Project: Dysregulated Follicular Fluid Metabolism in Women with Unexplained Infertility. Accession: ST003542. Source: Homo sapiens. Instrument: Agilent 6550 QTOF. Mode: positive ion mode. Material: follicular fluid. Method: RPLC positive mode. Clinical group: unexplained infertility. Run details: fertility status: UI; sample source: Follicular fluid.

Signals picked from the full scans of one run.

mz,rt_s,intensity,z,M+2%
268.1527,1018,1.4e3,-,-
702.2339,1018,1.4e3,-,-
173.0112,1018,1.3e3,-,-
570.2601,1018,1.3e3,-,-
149.0593,1018,1.2e3,-,-
154.0486,1018,1.2e3,-,-
160.1318,1018,1.1e3,-,-
512.3338,1018,1.1e3,-,-
146.9935,1018,8.9e2,-,-
326.7318,1018,7.4e2,-,-
184.0637,1023,1.1e4,-,-
162.1117,1023,3.7e3,-,-
123.0800,1023,3.5e3,-,-
188.0339,1023,2.3e3,-,-
235.1673,1023,2.2e3,-,-
112.8948,1023,1.6e3,-,-
137.0955,1023,1.5e3,-,-
188.0905,1023,1.1e3,-,-
131.0849,1023,8.7e2,-,-
141.0900,1023,8.3e2,-,-
245.0775,1023,7.9e2,-,-
134.1163,1023,7.6e2,-,-
229.1199,1023,7.5e2,-,-
168.0700,1023,6.7e2,-,-
188.0689,1023,6.6e2,-,-
127.0724,1028,3.4e3,-,-
236.1479,1028,3.4e3,-,-
138.0543,1028,2.4e3,-,-
177.0528,1028,1.7e3,-,-
250.8021,1028,1.3e3,-,-
195.1341,1028,9.7e2,-,-
116.0698,1028,9.6e2,-,-
107.0845,1028,9.4e2,-,-
190.9302,1028,7.6e2,-,-
143.0814,1028,6.8e2,-,-
494.5878,1028,6.5e2,-,-
440.6487,1028,4.7e2,-,-
152.0565,1031,5.6e3,-,-
148.1122,1031,1.8e3,-,-
190.8468,1031,1.4e3,-,-
310.7580,1031,1.3e3,-,-
192.8439,1031,1.2e3,-,-
368.7154,1031,1.1e3,-,-
306.7631,1031,1.0e3,-,-
132.8885,1031,1.0e3,-,-
324.7336,1031,9.8e2,-,-
135.1161,1031,9.7e2,-,-
109.0648,1031,9.6e2,-,-
120.0823,1031,9.4e2,-,-
147.1155,1031,8.8e2,-,-
418.6594,1031,8.4e2,-,-
478.6145,1031,7.5e2,-,-
364.7210,1031,7.2e2,-,-
137.0627,1031,7.2e2,-,-
138.0907,1031,5.8e2,-,-
210.1121,1031,5.6e2,-,-
144.1008,1034,1.3e4,1,-
194.1165,1034,6.3e3,1,-
163.1211,1034,2.7e3,-,-
333.1023,1034,1.7e3,-,-
308.7603,1034,1.5e3,-,-
366.7185,1034,1.5e3,-,-
108.0561,1034,1.4e3,-,-
382.6915,1034,1.1e3,-,-
360.7018,1034,9.9e2,-,-
248.8049,1034,9.0e2,-,-
420.6567,1034,8.3e2,-,-
256.8188,1034,7.2e2,-,-
196.8627,1034,6.2e2,-,-
426.6742,1034,6.0e2,-,-
370.7135,1034,5.5e2,-,-
252.7992,1034,5.5e2,-,-
202.0454,1034,5.3e2,-,-
484.6311,1034,5.2e2,-,-
482.6329,1034,5.1e2,-,-
140.0693,1034,4.3e2,-,-
386.6874,1034,4.0e2,-,-
430.6918,1034,3.8e2,-,-
610.5053,1034,3.5e2,-,-
135.0437,1036,1.7e3,-,-
424.6759,1036,7.1e2,-,-
287.9396,1036,6.1e2,-,-
289.9358,1036,5.9e2,-,-
380.6942,1036,5.4e2,-,-
200.0924,1036,4.9e2,-,-
312.7543,1036,4.6e2,-,-
142.0861,1036,4.3e2,-,-
194.8407,1036,4.1e2,-,-
149.1311,1036,3.9e2,-,-
147.9472,1036,3.9e2,-,-
112.0988,1039,1.9e3,-,-
131.9291,1039,1.3e3,-,-
114.0599,1039,7.6e2,-,-
128.0687,1039,6.9e2,-,-
254.8214,1039,6.9e2,-,-
536.5719,1039,4.8e2,-,-
252.1428,1040,9.8e2,-,-
143.0393,1040,8.0e2,-,-
370.3521,1040,7.6e2,-,-
198.1226,1040,6.4e2,-,-
154.1311,1040,5.8e2,-,-
126.0547,1040,4.9e2,-,-
123.0426,1043,6.5e2,-,-
117.9931,1043,5.2e2,-,-
392.2845,1043,3.1e2,-,-
146.0602,1045,7.5e2,-,-
144.9964,1046,6.4e2,-,-
148.0449,1046,5.3e2,-,-
102.9470,1046,5.1e2,-,-
133.0431,1046,4.3e2,-,-
169.9881,1046,3.6e2,-,-
100.0381,1046,3.2e2,-,-
223.0918,1046,3.1e2,-,-
147.0444,1047,1.6e3,-,-
280.9094,1047,5.5e2,-,-
207.0598,1047,4.6e2,-,-
118.0649,1047,4.2e2,-,-
190.9420,1047,4.2e2,-,-
144.0646,1047,4.0e2,-,-
201.0113,1049,7.6e2,-,-
191.9681,1049,6.2e2,-,-
222.1116,1049,5.1e2,-,-
128.9992,1049,4.3e2,-,-
171.0554,1049,3.9e2,-,-
171.1117,1050,3.1e3,1,-
180.0672,1050,1.4e3,-,-
136.9942,1050,6.6e2,-,-
156.9759,1050,6.0e2,-,-
200.0146,1050,4.6e2,-,-
233.0772,1050,4.3e2,-,-
376.2569,1050,4.3e2,-,-
183.0999,1050,4.1e2,-,-
145.0366,1050,3.7e2,-,-
317.2425,1050,3.5e2,-,-
161.0382,1051,1.2e3,-,-
213.0160,1051,7.2e2,-,-
149.9429,1051,4.9e2,-,-
192.9354,1051,4.8e2,-,-
419.3122,1051,4.2e2,-,-
273.0115,1051,4.0e2,-,-
197.0308,1054,1.8e3,-,-
195.0356,1054,1.4e3,-,-
376.8967,1054,1.3e3,-,-
207.0791,1054,1.1e3,-,-
133.9739,1054,5.4e2,-,-
103.0535,1054,4.6e2,-,-
326.9143,1054,3.8e2,-,-
436.8498,1054,3.1e2,-,-
177.0689,1055,6.4e3,-,-
197.0046,1055,3.4e3,-,-
163.0348,1055,2.9e3,-,-
209.0751,1055,2.2e3,-,-
139.0355,1055,8.6e2,-,-
193.0811,1055,8.3e2,-,-
229.0107,1055,7.3e2,-,-
136.0392,1055,5.1e2,-,-
198.0046,1055,4.6e2,-,-
155.0695,1055,3.4e2,-,-
119.0278,1056,5.4e3,1,67
101.0176,1056,1.2e3,-,-
137.0395,1056,1.0e3,-,-
153.0569,1056,6.2e2,-,-
151.0376,1056,5.8e2,-,-
117.0494,1056,5.7e2,-,-
201.0998,1056,4.2e2,-,-
175.0877,1056,4.2e2,-,-
326.2937,1056,3.3e2,-,-
165.0580,1056,3.0e2,-,-
158.9726,1057,2.4e3,-,-
131.1169,1057,1.2e3,-,-
147.0226,1057,8.3e2,-,-
163.0722,1057,7.5e2,-,-
211.0200,1057,6.5e2,-,-
434.8552,1057,6.0e2,-,-
258.0425,1057,4.5e2,-,-
205.0809,1057,4.2e2,-,-
121.0063,1057,3.5e2,-,-
129.1014,1059,1.3e4,1,-
181.0609,1059,2.8e3,-,-
162.0512,1059,2.0e3,-,-
112.0987,1059,1.5e3,-,-
206.9856,1059,8.5e2,-,-
287.0518,1059,5.4e2,-,-
317.0105,1059,3.3e2,-,-
148.9439,1061,3.1e3,-,-
255.0460,1061,8.0e2,-,-
214.9706,1061,7.3e2,-,-
141.9581,1061,6.9e2,-,-
138.9898,1061,5.2e2,-,-
191.0835,1061,5.1e2,-,-
258.9265,1061,4.4e2,-,-
189.0316,1061,3.7e2,-,-
199.0005,1062,5.7e3,1,-
113.9630,1062,1.7e3,-,-
160.0537,1062,1.4e3,-,-
315.0123,1062,1.3e3,-,-
175.0171,1062,7.8e2,-,-
316.9691,1062,4.5e2,-,-
239.0302,1062,4.0e2,-,-
215.0152,1062,3.1e2,-,-
